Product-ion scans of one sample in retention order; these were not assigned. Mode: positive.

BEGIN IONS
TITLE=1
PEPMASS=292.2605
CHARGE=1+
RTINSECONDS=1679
274.205 999
275.222 430
206.926 290
232.178 189
178.131 150
250.280 150
208.052 141
109.067 119
246.248 108
149.125 93
123.020 92
220.269 86
194.067 77
142.147 75
239.161 62
215.069 62
222.251 61
112.017 52
229.124 50
197.168 49
166.163 47
170.095 46
203.088 44
235.264 42
237.195 42
124.029 41
264.225 39
215.902 39
152.091 39
209.154 37
95.103 36
161.161 35
96.924 34
107.141 34
276.182 33
181.076 33
END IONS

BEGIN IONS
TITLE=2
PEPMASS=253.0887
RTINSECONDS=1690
235.235 999
211.094 673
195.137 432
59.065 303
192.981 278
207.207 263
236.175 195
125.161 147
179.128 138
169.141 127
217.246 122
196.079 107
155.100 101
139.165 92
151.142 91
97.135 77
153.158 67
197.136 64
95.046 57
135.160 53
175.008 52
123.082 49
181.101 46
218.132 44
165.064 42
225.192 42
98.061 37
117.116 34
178.099 30
208.177 29
57.055 28
121.028 28
143.137 22
END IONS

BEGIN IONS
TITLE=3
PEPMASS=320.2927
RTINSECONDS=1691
303.245 999
236.198 881
250.174 511
222.205 487
302.324 472
208.207 460
180.231 355
194.136 277
285.167 245
278.314 239
260.045 234
152.173 140
138.027 113
123.125 99
219.279 95
243.286 90
166.214 87
252.804 79
115.085 78
84.070 77
261.085 73
99.131 71
247.279 63
263.202 62
139.047 61
149.024 60
190.181 58
131.008 58
223.260 57
175.100 57
189.207 57
265.195 53
311.841 52
177.065 48
135.027 42
112.077 41
END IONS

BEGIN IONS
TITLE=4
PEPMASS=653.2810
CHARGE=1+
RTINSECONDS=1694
597.219 999
541.156 538
653.281 404
409.063 160
329.097 158
369.183 42
485.096 40
385.159 35
99.026 35
353.001 30
END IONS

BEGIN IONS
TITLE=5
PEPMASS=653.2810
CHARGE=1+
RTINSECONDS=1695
597.219 999
369.141 138
541.152 120
329.159 34
447.221 28
385.217 21
END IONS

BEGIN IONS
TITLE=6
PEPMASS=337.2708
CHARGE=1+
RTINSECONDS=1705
337.271 999
95.085 40
109.101 35
123.117 33
111.117 29
307.279 25
97.101 17
319.261 15
149.130 15
181.118 14
197.981 13
178.798 12
292.015 12
244.284 11
105.860 10
END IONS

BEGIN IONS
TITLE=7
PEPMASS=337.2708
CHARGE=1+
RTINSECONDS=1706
319.319 999
307.248 721
301.327 276
277.312 219
283.257 168
109.039 164
123.118 126
137.036 114
279.054 101
320.291 94
281.312 91
175.036 88
225.233 83
249.215 82
235.256 79
151.096 77
83.036 63
309.362 55
253.195 52
289.096 49
221.248 48
165.038 46
239.268 45
296.240 41
111.141 41
139.137 40
196.945 40
295.182 36
126.990 36
141.148 35
161.155 32
260.173 31
169.114 31
293.323 30
149.167 28
233.287 28
END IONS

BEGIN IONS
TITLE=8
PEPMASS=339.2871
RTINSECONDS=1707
321.250 999
303.251 293
265.177 184
283.273 145
94.934 107
279.156 99
121.129 87
289.333 84
151.128 83
281.209 80
297.264 65
247.279 61
236.161 57
123.003 57
237.273 55
219.233 54
185.096 53
323.383 51
193.151 45
207.109 44
285.246 43
154.162 42
183.068 41
304.365 41
110.940 36
195.063 34
238.226 34
205.190 34
251.176 33
203.115 33
199.248 32
212.120 31
201.193 31
137.146 29
293.113 28
224.250 28
END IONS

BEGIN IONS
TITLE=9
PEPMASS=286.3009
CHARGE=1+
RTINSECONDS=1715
269.158 999
268.246 761
213.915 186
239.124 144
212.196 116
244.184 109
215.129 107
202.111 92
160.992 78
196.042 77
105.018 76
194.088 74
176.125 72
185.062 68
251.248 64
270.188 62
97.131 62
158.918 59
243.035 56
122.134 55
225.208 52
179.163 52
223.104 44
232.083 39
242.199 28
198.114 28
211.195 27
111.065 24
END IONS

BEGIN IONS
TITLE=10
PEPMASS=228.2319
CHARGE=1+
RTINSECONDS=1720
210.126 999
211.180 532
193.200 519
168.166 185
128.071 183
192.099 159
186.075 130
172.117 120
88.043 112
102.088 109
151.062 105
165.041 101
113.125 97
57.990 90
86.014 60
125.034 38
126.026 36
116.070 34
175.198 32
94.976 29
END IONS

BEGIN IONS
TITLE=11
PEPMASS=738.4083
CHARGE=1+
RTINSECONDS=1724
738.407 999
548.273 206
213.125 109
191.143 17
720.386 9
530.260 8
184.071 6
532.285 6
END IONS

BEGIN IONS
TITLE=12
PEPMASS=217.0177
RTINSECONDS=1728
199.140 999
157.201 664
155.036 604
175.126 425
115.049 375
173.046 358
189.116 270
109.066 240
147.150 234
119.087 145
130.042 81
158.125 74
135.155 54
129.146 43
200.138 39
110.961 38
56.926 33
END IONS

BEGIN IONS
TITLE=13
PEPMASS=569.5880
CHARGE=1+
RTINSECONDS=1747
285.298 999
284.294 532
286.301 488
164.920 35
128.953 34
206.976 22
END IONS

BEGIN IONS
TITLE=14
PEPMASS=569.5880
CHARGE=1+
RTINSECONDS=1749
285.323 999
286.318 549
284.319 506
END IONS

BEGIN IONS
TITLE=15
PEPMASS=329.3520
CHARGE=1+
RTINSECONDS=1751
98.984 999
195.036 295
128.953 234
226.885 220
255.122 159
301.330 139
174.992 119
183.061 111
312.157 77
311.261 75
190.107 73
95.001 69
239.246 69
280.745 69
283.324 68
END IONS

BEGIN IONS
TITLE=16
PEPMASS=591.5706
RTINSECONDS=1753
307.255 999
308.285 762
306.262 501
574.532 247
573.409 210
507.036 86
521.887 80
284.249 74
533.431 61
506.281 57
575.433 50
531.410 49
474.375 45
493.373 41
310.348 39
396.453 39
534.156 37
282.224 36
516.366 36
291.339 35
517.670 34
505.279 30
433.463 30
224.179 29
513.512 29
483.544 28
503.463 28
450.017 27
451.339 27
557.501 26
501.544 26
510.249 26
377.184 25
535.680 24
468.517 24
528.421 22
END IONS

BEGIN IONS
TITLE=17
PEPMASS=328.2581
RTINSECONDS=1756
310.303 999
300.337 956
252.919 340
311.284 186
174.909 125
250.876 80
240.174 72
265.277 49
293.264 49
282.281 41
286.262 41
136.976 39
268.268 39
292.024 36
267.204 33
273.214 33
233.168 32
244.267 30
214.978 28
123.165 26
299.315 25
301.271 23
237.186 23
114.074 22
283.225 21
114.977 21
197.133 21
191.245 20
184.001 20
END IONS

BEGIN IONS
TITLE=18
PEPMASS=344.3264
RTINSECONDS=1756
201.127 999
173.096 132
219.138 77
177.091 29
END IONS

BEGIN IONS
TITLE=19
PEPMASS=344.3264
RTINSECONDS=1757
201.128 999
326.346 400
327.293 193
284.342 153
298.287 121
288.287 54
287.228 45
299.325 42
281.197 34
259.030 33
283.258 32
219.185 31
156.084 28
149.036 25
191.179 24
173.029 23
290.101 22
176.949 22
119.056 21
END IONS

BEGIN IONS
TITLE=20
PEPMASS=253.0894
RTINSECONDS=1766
235.180 999
193.102 414
195.131 284
211.093 277
59.062 253
236.232 245
122.901 127
97.033 112
217.184 107
207.236 101
137.899 81
151.008 66
109.039 60
209.023 60
95.119 57
137.045 47
129.038 46
197.156 31
179.141 28
196.067 28
178.195 27
225.188 26
98.992 24
134.988 22
203.172 21
END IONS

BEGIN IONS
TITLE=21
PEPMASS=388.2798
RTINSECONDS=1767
328.258 999
128.954 235
251.162 142
140.101 131
216.102 121
END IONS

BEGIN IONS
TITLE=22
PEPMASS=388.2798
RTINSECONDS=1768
371.230 999
306.369 947
328.325 946
370.358 272
105.007 218
346.317 217
332.314 148
329.119 143
325.352 142
219.172 113
272.284 98
347.272 77
372.183 72
236.004 69
279.212 65
270.196 52
303.210 51
327.196 49
317.270 48
140.038 48
280.233 47
352.364 41
290.181 38
234.103 37
353.272 36
296.367 35
163.066 35
164.034 35
344.250 34
330.297 33
256.263 32
300.216 31
305.372 29
194.216 28
203.151 27
211.126 27
END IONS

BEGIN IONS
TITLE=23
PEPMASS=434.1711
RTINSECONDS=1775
237.079 999
98.984 207
163.061 123
128.953 106
328.258 68
210.953 53
290.333 33
164.952 31
343.348 31
390.170 30
116.933 27
215.126 27
116.931 26
END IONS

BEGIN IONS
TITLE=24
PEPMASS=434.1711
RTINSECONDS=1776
385.084 999
417.156 255
237.039 247
416.396 184
376.315 51
328.246 46
322.950 41
415.049 33
324.012 25
348.951 25
425.829 24
388.441 22
386.142 20
311.172 20
END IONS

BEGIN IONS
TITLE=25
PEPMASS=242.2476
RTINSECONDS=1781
225.193 999
224.229 620
184.051 235
127.011 181
226.276 146
116.032 124
164.171 121
196.182 100
215.107 98
157.088 83
130.079 62
82.085 61
188.088 59
156.107 58
200.137 48
124.074 37
197.169 36
109.031 34
94.999 29
133.053 22
END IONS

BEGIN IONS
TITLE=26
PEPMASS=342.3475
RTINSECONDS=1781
300.326 999
324.326 836
282.316 529
298.310 249
255.885 161
143.898 154
115.149 152
95.031 146
121.836 145
160.055 144
290.352 140
188.212 137
128.954 137
153.860 130
149.063 122
243.783 122
142.893 120
169.907 118
END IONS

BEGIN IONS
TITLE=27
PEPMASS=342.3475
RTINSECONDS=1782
324.270 999
300.356 335
325.374 256
282.293 144
255.296 113
268.138 92
296.178 80
283.191 64
98.055 56
307.291 47
154.085 42
284.205 41
326.154 40
286.230 40
208.251 38
271.091 37
239.253 36
326.926 33
233.202 32
205.169 28
287.272 28
219.165 27
108.935 27
137.914 26
189.026 25
123.993 23
314.334 23
185.157 23
280.317 21
167.086 21
END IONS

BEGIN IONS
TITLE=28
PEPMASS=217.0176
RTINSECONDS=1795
157.050 999
173.071 896
199.046 615
155.060 484
130.056 164
175.171 94
135.123 76
END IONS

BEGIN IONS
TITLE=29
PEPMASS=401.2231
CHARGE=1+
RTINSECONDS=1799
345.173 999
383.446 980
365.368 162
355.391 157
193.136 102
311.307 100
346.257 87
197.127 84
384.469 77
343.339 65
359.130 62
257.169 57
275.180 53
154.927 51
339.228 51
327.123 51
253.081 50
354.333 49
392.979 48
328.337 44
301.332 43
289.359 42
179.174 41
338.259 40
161.070 36
123.045 35
142.004 35
299.354 35
269.260 32
159.010 31
135.056 29
191.184 29
283.343 28
213.210 28
321.372 27
382.294 26
END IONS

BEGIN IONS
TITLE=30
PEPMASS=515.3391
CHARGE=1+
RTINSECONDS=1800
459.266 999
441.253 260
403.202 186
128.953 94
395.346 77
295.994 69
92.101 64
271.916 58
115.933 57
125.879 56
159.808 55
107.895 49
END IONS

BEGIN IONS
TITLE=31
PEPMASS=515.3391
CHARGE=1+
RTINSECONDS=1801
459.410 999
497.549 335
441.304 254
430.321 102
455.420 94
498.583 74
341.297 53
431.152 49
496.874 47
357.244 37
479.422 30
469.440 27
233.123 26
457.311 22
193.100 21
238.930 20
END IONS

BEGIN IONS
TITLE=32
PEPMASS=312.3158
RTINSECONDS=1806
295.305 999
277.304 448
294.317 103
275.308 47
242.298 27
END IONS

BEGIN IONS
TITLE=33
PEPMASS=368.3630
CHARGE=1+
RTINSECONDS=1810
340.359 999
350.258 678
351.304 170
295.349 96
324.248 87
322.388 65
282.963 64
294.255 60
308.217 57
338.325 56
137.102 48
310.201 47
151.134 47
280.867 46
269.219 45
319.373 41
257.265 40
125.030 39
236.196 39
320.318 37
83.108 36
238.065 35
287.168 35
326.394 34
323.315 32
307.116 31
130.081 30
311.255 30
332.274 29
208.130 29
195.165 28
265.241 27
303.352 26
309.006 26
212.126 24
278.324 24
END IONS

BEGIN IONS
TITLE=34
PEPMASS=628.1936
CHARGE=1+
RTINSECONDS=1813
371.211 999
445.206 313
593.173 311
341.381 274
610.585 215
223.115 179
342.333 178
611.546 177
355.118 119
572.409 112
568.488 111
609.566 108
567.334 100
206.952 86
194.024 84
543.219 79
383.460 78
547.633 76
259.166 72
569.435 72
472.356 61
354.369 61
389.272 61
590.232 61
505.521 58
541.546 57
620.112 50
565.747 45
553.684 42
544.201 41
515.475 41
415.410 40
304.359 40
489.780 39
470.671 39
280.109 38
END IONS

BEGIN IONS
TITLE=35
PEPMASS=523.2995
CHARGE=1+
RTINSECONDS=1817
401.199 999
325.148 460
116.963 170
221.104 144
193.125 86
505.339 78
309.153 75
247.134 44
297.188 42
445.283 33
463.386 33
323.264 31
115.004 29
399.899 24
465.247 20
END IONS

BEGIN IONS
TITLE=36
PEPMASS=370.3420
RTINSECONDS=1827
355.073 999
352.363 900
353.384 640
310.346 287
329.111 200
289.019 72
334.300 66
312.334 62
286.187 53
325.367 49
311.249 48
194.998 45
347.353 42
256.211 33
361.804 32
287.120 32
227.185 32
342.385 30
284.710 29
196.008 27
253.064 26
271.118 25
283.120 23
237.097 23
END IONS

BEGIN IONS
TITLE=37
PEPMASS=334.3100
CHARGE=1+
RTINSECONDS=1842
317.341 999
316.316 432
298.190 202
238.257 145
196.120 135
149.093 131
162.186 83
216.197 82
123.011 77
250.936 69
249.133 65
108.097 58
203.203 57
274.207 55
215.184 54
222.265 53
301.315 50
247.200 49
292.314 39
267.318 38
248.243 36
151.070 27
275.052 26
107.054 24
154.013 24
72.101 22
224.283 22
END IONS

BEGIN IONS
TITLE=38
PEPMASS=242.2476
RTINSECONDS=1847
224.138 999
225.110 361
198.070 146
182.188 140
200.200 102
144.148 95
159.113 82
110.086 82
169.033 80
170.054 75
214.067 74
138.899 69
137.109 58
124.042 46
142.172 42
197.232 40
201.173 38
158.145 35
74.090 35
207.164 34
164.933 24
END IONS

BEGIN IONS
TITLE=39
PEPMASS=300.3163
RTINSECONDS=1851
282.263 999
283.205 669
291.091 193
194.045 150
153.002 84
188.242 72
259.298 56
143.165 55
175.156 52
216.172 51
111.988 47
268.298 45
123.018 36
166.148 31
218.216 30
195.173 23
239.035 21
END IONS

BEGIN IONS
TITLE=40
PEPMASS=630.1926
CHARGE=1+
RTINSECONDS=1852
612.518 999
373.205 989
613.625 539
611.612 525
595.413 503
223.044 454
590.852 446
447.319 365
371.155 313
545.549 292
544.801 273
570.422 221
225.000 197
357.180 168
518.365 164
586.432 152
234.082 151
569.465 149
572.706 144
332.073 141
553.639 134
317.851 132
555.549 132
355.112 130
515.017 123
397.434 121
571.476 120
601.121 117
468.389 104
594.284 100
327.403 95
469.401 95
275.006 95
505.693 95
500.520 90
356.110 88
END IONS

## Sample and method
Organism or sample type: Homo sapiens
MS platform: LTQ Orbitrap Velos
Preparation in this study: MPLEx chloroform/methanol extraction; lipid (organic) phase dried and analysed by LC-MS/MS in positive mode on an LTQ Orbitrap Velos.
Study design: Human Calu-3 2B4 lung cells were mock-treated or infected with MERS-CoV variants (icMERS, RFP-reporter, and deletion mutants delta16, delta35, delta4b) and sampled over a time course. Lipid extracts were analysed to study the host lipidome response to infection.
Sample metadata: material: Calu-3 2B4 cells; method: lipidomics, positive mode; treatment: MERS-CoV expressing RFP infection; time: 12 hours
Dataset: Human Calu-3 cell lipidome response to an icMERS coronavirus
